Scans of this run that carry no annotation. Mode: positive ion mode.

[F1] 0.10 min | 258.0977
mz,intensity
89.0938,76
118.1376,111
123.0797,103
129.0468,48
136.1497,31
139.0820,34
147.0811,28
149.0416,64
155.1673,26
175.0387,57
184.2149,39
195.0955,42
198.0989,50
199.1421,181
200.0727,165
206.0939,166
212.2465,125
216.2312,46
216.9352,215
221.1302,50
222.2534,60
223.0268,73
230.1101,208
237.2025,90
238.9216,26
240.1758,389
241.0992,999

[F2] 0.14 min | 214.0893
mz,intensity
138.0904,91
140.1770,222
154.1562,143
155.0987,835
157.1187,949
158.2015,677
159.1757,237
170.1648,94
179.2205,299
182.0473,108
189.0914,307
197.2375,999

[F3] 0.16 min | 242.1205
mz,intensity
81.0198,329
88.1036,39
95.0810,45
111.1054,44
124.0563,248
142.0131,57
156.9813,314
182.1348,795
184.1078,101
185.1369,135
195.0981,62
198.0901,101
199.1977,151
200.0499,414
200.9605,126
206.1897,118
216.1750,42
218.9128,195
224.1195,999
225.1411,185

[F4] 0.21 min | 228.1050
mz,intensity
108.1198,33
115.0165,62
123.1283,80
129.1163,23
156.1952,46
164.9062,173
182.0350,172
184.0869,53
187.1152,20
193.1889,470
210.1136,391
211.0998,999

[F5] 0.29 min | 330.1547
mz,intensity
129.0672,83
145.1835,326
186.0724,999
187.0786,135
201.0481,97
207.1412,161
210.8660,213
229.1643,71
232.9729,72
237.1711,92
244.9445,242
247.0570,86
248.1655,107
249.0656,94
255.3135,169
256.3168,367
258.1377,206
267.0167,80
270.2454,296
271.1876,133
272.2352,221
274.2565,65
287.1821,110
289.0905,107
295.0083,86
302.3019,70
312.0927,692
313.1273,536

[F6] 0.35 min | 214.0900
mz,intensity
60.9736,76
130.8903,68
141.0790,102
142.0679,96
152.1011,184
155.8271,517
158.0938,291
167.0684,121
168.9727,54
169.9147,228
171.9512,84
172.9556,525
191.0346,104
195.1123,50
196.1455,999
197.0453,541
198.0926,99

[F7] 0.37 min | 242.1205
mz,intensity
118.0584,35
123.1344,74
126.0670,29
144.1046,54
150.1831,66
151.0168,20
157.0088,185
169.1028,35
182.0851,639
185.2272,95
186.0243,47
198.1274,210
200.0390,240
201.0034,123
217.0446,71
224.1050,999
225.1562,298

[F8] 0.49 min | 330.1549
mz,intensity
108.0437,67
128.9416,147
145.1914,196
175.0896,69
183.2096,82
186.0984,999
187.1414,149
207.1579,272
211.0663,174
232.9350,76
237.1942,148
240.1173,159
241.0174,89
244.9250,379
256.2449,273
256.9896,67
258.0337,130
270.1125,231
271.0736,155
272.3175,135
288.0262,132
288.8811,164
292.0063,62
294.0733,63
301.2671,61
308.7833,79
312.3157,197
313.1621,567

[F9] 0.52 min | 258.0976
mz,intensity
58.9386,60
81.0360,31
90.1213,149
99.0390,87
137.0768,31
145.0201,56
152.1623,37
158.9405,178
173.0661,99
175.1400,149
184.1313,76
186.0195,360
198.1462,126
200.0373,528
202.1399,92
211.8782,85
213.2050,72
215.9550,252
217.0222,151
220.2180,71
228.1928,110
230.1406,110
232.8068,177
235.2905,25
240.2066,999
241.1821,660
242.2238,41
242.9257,54

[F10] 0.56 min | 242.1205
mz,intensity
81.0731,405
82.9005,70
137.0185,180
141.1613,45
156.9301,182
179.8344,125
182.0645,771
183.0945,320
184.1480,117
196.1779,542
197.9560,55
200.0017,365
200.9928,316
212.0321,139
224.1875,999
225.2386,717

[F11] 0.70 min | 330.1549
mz,intensity
123.0507,71
145.1295,141
149.1174,68
172.8557,62
186.0800,999
197.1377,93
207.2608,171
211.0070,302
213.1051,64
215.2498,81
245.0082,396
247.9586,82
251.9350,69
256.1851,131
257.0511,69
258.1641,136
270.0866,192
270.9826,221
272.3236,65
273.2239,127
274.1849,100
286.0244,86
286.8322,73
288.0374,63
294.1004,66
311.9789,525
313.0880,915
321.3067,297

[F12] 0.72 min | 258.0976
mz,intensity
130.1606,85
168.1306,184
173.0802,42
173.9684,65
179.1545,75
182.9444,160
184.0929,67
186.0735,144
189.9364,27
197.1836,57
198.1106,87
200.0606,343
206.2587,44
212.1877,317
213.0190,102
214.8237,80
216.1663,146
217.0428,162
226.2622,67
227.8432,59
231.0314,43
239.2638,129
240.1973,468
241.1826,999

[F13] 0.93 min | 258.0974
mz,intensity
95.0359,41
108.9433,54
113.1220,64
128.0551,29
133.9796,44
169.1843,189
171.1046,58
186.0299,73
190.8676,59
195.1334,170
198.0909,27
199.9596,138
200.9957,404
205.1720,177
213.1288,117
213.9430,45
216.1854,167
217.0541,364
221.9994,67
230.1318,291
232.9618,37
238.9600,69
240.2076,999
241.2225,948

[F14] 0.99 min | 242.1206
mz,intensity
81.0254,55
106.0336,98
109.1454,25
157.0370,162
165.1489,254
168.0975,64
169.9481,44
180.9991,92
181.9979,999
185.1093,51
197.8756,91
200.0947,453
206.0382,48
207.2464,48
214.1042,78
224.0684,184
225.2157,472

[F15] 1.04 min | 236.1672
mz,intensity
104.0914,999
159.1764,76
171.1698,169
218.2303,167

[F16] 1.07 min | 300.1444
mz,intensity
98.1369,52
138.0844,46
157.0070,42
168.1417,46
196.1226,83
197.2300,53
212.1037,52
215.1345,103
219.1935,61
238.0925,62
239.9718,371
240.8954,107
242.9971,132
244.0832,129
251.2610,72
255.1306,92
259.0172,119
265.1382,93
272.2872,54
282.2116,999
283.1946,888

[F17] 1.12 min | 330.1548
mz,intensity
137.9519,66
145.1455,296
169.0184,64
182.9557,89
186.0056,940
187.0761,255
207.0882,285
211.1449,154
219.2652,101
244.9566,256
248.0975,71
254.0969,171
255.1428,76
256.3225,69
257.9760,121
259.1450,100
268.1998,171
269.9368,594
271.0285,195
272.2364,150
273.0012,118
274.3081,73
288.3456,76
288.9680,65
294.8417,248
312.3275,594
313.2067,999
321.2515,66

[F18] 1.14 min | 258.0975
mz,intensity
58.0756,31
124.9048,173
128.1075,51
130.0786,49
137.1755,130
141.9717,26
155.9621,97
184.1229,337
198.0716,63
199.0550,227
200.0859,158
200.7675,66
202.1629,75
216.1729,130
216.9760,277
223.1007,257
230.1009,181
238.2775,103
240.1593,799
241.1725,999

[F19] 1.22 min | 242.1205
mz,intensity
71.9736,29
81.0839,120
106.0768,40
127.1191,191
156.0760,55
157.1451,30
168.1659,39
179.9972,118
182.0930,745
183.0578,151
184.9851,204
188.2037,45
196.0808,58
197.9737,121
198.9731,163
200.1405,454
201.0099,79
207.2586,128
214.1698,86
218.0881,206
219.0008,40
224.1608,999
225.0938,164

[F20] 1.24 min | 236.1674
mz,intensity
104.0470,999
159.2019,35
171.1294,108
218.1848,128
219.1976,22

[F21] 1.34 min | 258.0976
mz,intensity
55.0842,34
81.0744,299
104.1097,36
117.0011,83
145.0531,140
168.0427,292
168.9287,47
173.2215,240
185.0841,60
187.1339,82
197.9646,161
198.9315,42
201.0551,106
211.0364,71
213.2314,65
214.1210,174
216.2302,610
216.9973,235
226.1818,36
228.0930,108
230.1179,254
235.0920,60
235.9972,110
240.2135,931
241.1024,999
252.9089,163

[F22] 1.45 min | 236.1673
mz,intensity
104.0975,999
159.0717,97
171.1805,146
218.2442,136
219.1768,21

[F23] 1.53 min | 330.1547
mz,intensity
129.0046,71
137.8747,95
145.0958,338
161.1360,87
178.1134,95
186.0462,999
187.0724,78
207.1277,269
243.0198,79
244.9016,432
253.0298,110
255.2863,111
256.2769,290
258.1347,427
259.0802,150
268.2165,152
270.0143,422
270.9471,441
272.0125,326
272.8735,160
286.0849,101
287.0260,91
288.1371,141
294.1408,305
311.3478,245
312.1572,857
313.0767,757
314.9308,108

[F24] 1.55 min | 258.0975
mz,intensity
84.0740,51
86.0983,119
145.1518,45
167.9371,146
173.0606,171
174.1086,74
186.0266,133
191.7710,36
198.1590,107
199.0350,230
199.9011,85
200.9456,73
202.1033,238
215.1455,208
217.0777,302
219.9770,45
222.2388,62
225.0771,103
240.1521,667
241.1616,999

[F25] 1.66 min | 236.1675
mz,intensity
104.0604,999
159.0649,74
171.2039,104
176.0445,22
218.1955,154

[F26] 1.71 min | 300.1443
mz,intensity
97.0966,104
192.0052,52
199.0058,99
200.1141,196
201.1920,71
212.1830,48
214.9655,66
223.2565,198
226.2853,95
227.9655,62
241.0466,320
242.1080,163
243.0862,97
258.3257,188
258.9362,57
263.9281,65
270.1288,56
272.1826,73
273.0776,62
274.0250,50
280.8692,57
282.2093,999
283.1465,902
283.8229,95

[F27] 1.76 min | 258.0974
mz,intensity
84.1053,28
106.0529,186
109.0077,67
147.1501,32
157.9963,31
172.9790,30
186.0389,37
187.2080,29
188.2143,42
196.1639,40
196.9153,35
198.2171,154
199.0066,99
200.0723,189
212.1235,78
216.8135,230
218.1395,48
221.9363,36
223.0818,84
228.0296,28
231.2090,26
240.1951,615
241.1796,999

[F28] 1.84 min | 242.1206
mz,intensity
81.0730,201
88.0668,42
95.0834,58
127.0713,56
142.1639,80
155.0293,113
162.7965,72
169.1873,269
182.0048,733
183.1595,360
195.9518,311
197.9694,272
200.1028,347
201.0839,146
203.9602,97
216.0532,98
223.2676,75
224.1649,790
225.1672,999
234.0848,161

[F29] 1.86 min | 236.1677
mz,intensity
104.0794,999
159.0400,83
171.0940,137
218.2216,108

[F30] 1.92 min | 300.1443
mz,intensity
134.9535,62
168.0227,225
183.1563,65
195.1870,52
201.1352,69
213.0640,88
215.0816,140
226.1919,118
232.1278,97
241.0162,207
242.0828,454
243.0194,48
256.1773,58
258.3145,259
263.9974,36
268.0838,82
270.0061,126
282.2694,871
283.1616,999

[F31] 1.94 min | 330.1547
mz,intensity
98.0769,87
137.0886,81
145.1282,203
186.1324,996
196.1544,89
201.1848,153
207.2402,461
210.9196,134
213.2046,111
230.2783,87
245.0113,610
251.2117,160
257.1822,79
258.1470,307
270.1118,793
271.0261,842
271.9879,210
272.8330,223
288.3285,198
289.1195,249
289.8515,100
290.8844,78
293.0724,173
295.2251,185
302.9159,129
311.1006,379
312.0601,999
313.2099,472

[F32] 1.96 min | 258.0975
mz,intensity
123.1583,134
125.1355,57
126.0140,69
147.1122,53
157.9407,74
160.1403,120
170.0903,68
172.8321,65
176.1416,140
186.0768,28
195.0060,77
197.1805,28
197.9972,662
198.9591,175
201.2356,135
213.0148,31
215.7963,316
216.9189,239
217.8185,81
220.1411,94
220.9922,118
222.0687,140
223.0838,109
233.9968,84
234.9874,82
240.0732,671
241.1193,999

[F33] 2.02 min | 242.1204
mz,intensity
80.9856,213
82.9854,80
95.0677,29
110.0840,37
129.0327,24
156.1868,50
168.0090,102
195.1734,69
198.0258,210
199.9931,165
224.1557,999
225.0625,147
239.9967,51

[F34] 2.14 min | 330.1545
mz,intensity
145.0883,267
169.1929,47
186.0235,714
187.1234,93
207.1916,207
210.0377,86
227.2088,132
230.2529,47
244.8191,76
253.0504,70
256.2973,202
258.1086,214
259.2809,60
267.1791,104
268.2375,78
270.1305,211
272.0619,184
284.1693,52
287.9638,44
289.0625,106
295.1919,94
299.1498,51
300.2320,84
311.3146,127
312.1850,574
313.0749,999
313.7186,92
321.2444,346

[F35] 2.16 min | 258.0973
mz,intensity
97.9514,63
128.1616,28
133.0270,37
138.8766,44
141.1592,116
141.9764,28
143.1398,56
156.9818,35
162.0713,69
173.1860,123
178.0786,92
179.0891,30
186.1819,101
197.1441,100
197.9967,219
199.1709,94
202.1240,70
212.2136,322
214.0180,74
216.1935,165
217.0376,95
221.1026,119
222.2068,76
223.2505,27
236.1719,137
239.2296,102
240.2985,727
241.1027,999

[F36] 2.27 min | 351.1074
mz,intensity
133.1174,25
145.1315,34
162.1530,32
171.1583,376
172.2007,65
192.2104,58
210.1508,999
211.2010,396
218.2407,266
219.1877,138
223.1559,64
228.1029,57
230.2080,76
231.0753,47
245.1102,79
251.0959,34
273.2107,66
277.2851,35
287.1070,43
291.3285,61
293.0349,414
305.2698,94
315.0638,62
317.3833,41
319.3228,56
331.3536,335
332.3476,349
333.2680,554

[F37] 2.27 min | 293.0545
mz,intensity
197.0315,393
215.0179,987
242.9655,151
260.9666,999
275.0043,578

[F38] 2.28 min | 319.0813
mz,intensity
133.0321,271
137.1308,64
172.1583,133
192.2252,95
199.0802,434
201.0799,59
205.1309,101
211.1272,68
221.2281,999
222.1810,85
254.0196,59
257.1829,89
258.2497,62
259.0909,255
263.0934,84
265.2584,133
266.2858,68
272.0501,104
273.2243,147
274.2341,218
283.2069,153
286.7345,181
296.0793,170
296.6897,130
300.2507,423
301.1577,665
302.2284,211
309.7697,148

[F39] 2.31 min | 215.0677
mz,intensity
71.0739,69
83.0793,183
97.0093,107
101.0756,230
119.0403,999
137.0688,29
164.9820,109
183.1531,24
185.0353,29
197.0443,42

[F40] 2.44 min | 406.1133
mz,intensity
114.0660,999
345.1628,116
346.1653,26

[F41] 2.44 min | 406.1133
mz,intensity
114.0397,999
243.1042,20
293.0303,199
345.1155,189
346.2643,21
373.9715,25
388.4434,23
400.0073,42

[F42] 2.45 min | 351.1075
mz,intensity
133.0101,25
136.0556,171
137.0424,217
164.1321,45
171.1765,149
172.2007,49
198.1097,26
210.0794,599
211.1799,252
218.2289,97
219.1844,37
231.8907,38
232.8399,93
237.1593,888
238.0342,999
253.2007,34
269.0352,251
275.2871,31
277.1361,26
283.1275,30
291.2016,97
293.1263,87
304.3602,122
305.2245,50
308.1488,41
309.2295,38
319.3061,65
333.3967,206

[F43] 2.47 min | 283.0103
mz,intensity
89.0570,772
130.9411,34
133.0597,853
140.1323,109
153.0482,43
166.0930,71
177.1490,999
194.0897,73
195.1996,186
207.2564,98
219.1503,104
221.1487,62
223.1552,252
239.1131,133
265.1950,62
266.0890,40

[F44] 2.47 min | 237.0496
mz,intensity
104.0759,110
118.9402,223
162.2081,25
171.9166,24
173.0332,85
205.0023,999
219.2625,61

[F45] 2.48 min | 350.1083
mz,intensity
135.9743,142
171.1519,21
210.0315,67
236.9833,999
331.3527,23
332.3854,25

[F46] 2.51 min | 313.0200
mz,intensity
129.0044,140
149.1117,62
157.1016,68
181.1910,98
183.1360,269
200.1200,181
201.2587,62
205.1019,79
208.1302,67
209.2518,124
227.0543,371
231.0892,687
236.0953,71
237.1906,365
238.1811,999
239.2503,80
250.1850,88
252.1326,96
253.0185,285
255.2694,181
269.1758,300
270.1756,288
271.0962,90
279.2222,64
280.2681,187
281.1675,488
283.0004,104
295.2506,199

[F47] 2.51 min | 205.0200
mz,intensity
99.0793,31
149.0850,999
157.1071,32
168.9488,59
172.0402,565
173.1795,216
186.0381,37
188.1843,574

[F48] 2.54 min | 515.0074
mz,intensity
104.9921,316
186.9954,999
268.9985,478

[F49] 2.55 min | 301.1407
mz,intensity
137.0391,9
158.0303,6
166.0837,34
174.1486,10
196.1307,15
218.9891,9
219.0967,26
223.0346,7
237.0499,159
241.1156,7
245.0782,16
255.1134,5
258.1313,11
268.9970,8
283.0092,10
301.1447,999

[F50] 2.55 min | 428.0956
mz,intensity
103.0385,253
104.9914,110
128.9535,999
133.0849,186
144.8581,108
201.7966,113
209.8413,93
260.3130,98
262.9807,190
263.9855,339
412.2247,108

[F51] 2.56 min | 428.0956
mz,intensity
133.0914,82
168.0013,40
175.0662,33
221.1269,42
235.1659,36
243.2003,53
264.2690,45
265.0580,46
269.3111,43
282.2309,43
287.3026,33
310.3559,30
315.0667,999
316.2858,49
323.2024,76
344.9732,217
346.0020,813
346.9970,85
352.1570,35
353.2148,40
367.1829,37
368.2497,94
373.1309,62
396.1636,61
410.2108,88
411.1873,245
419.1650,59
419.7888,58

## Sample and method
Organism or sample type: Homo sapiens
Mass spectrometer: LTQ Velos ETD
This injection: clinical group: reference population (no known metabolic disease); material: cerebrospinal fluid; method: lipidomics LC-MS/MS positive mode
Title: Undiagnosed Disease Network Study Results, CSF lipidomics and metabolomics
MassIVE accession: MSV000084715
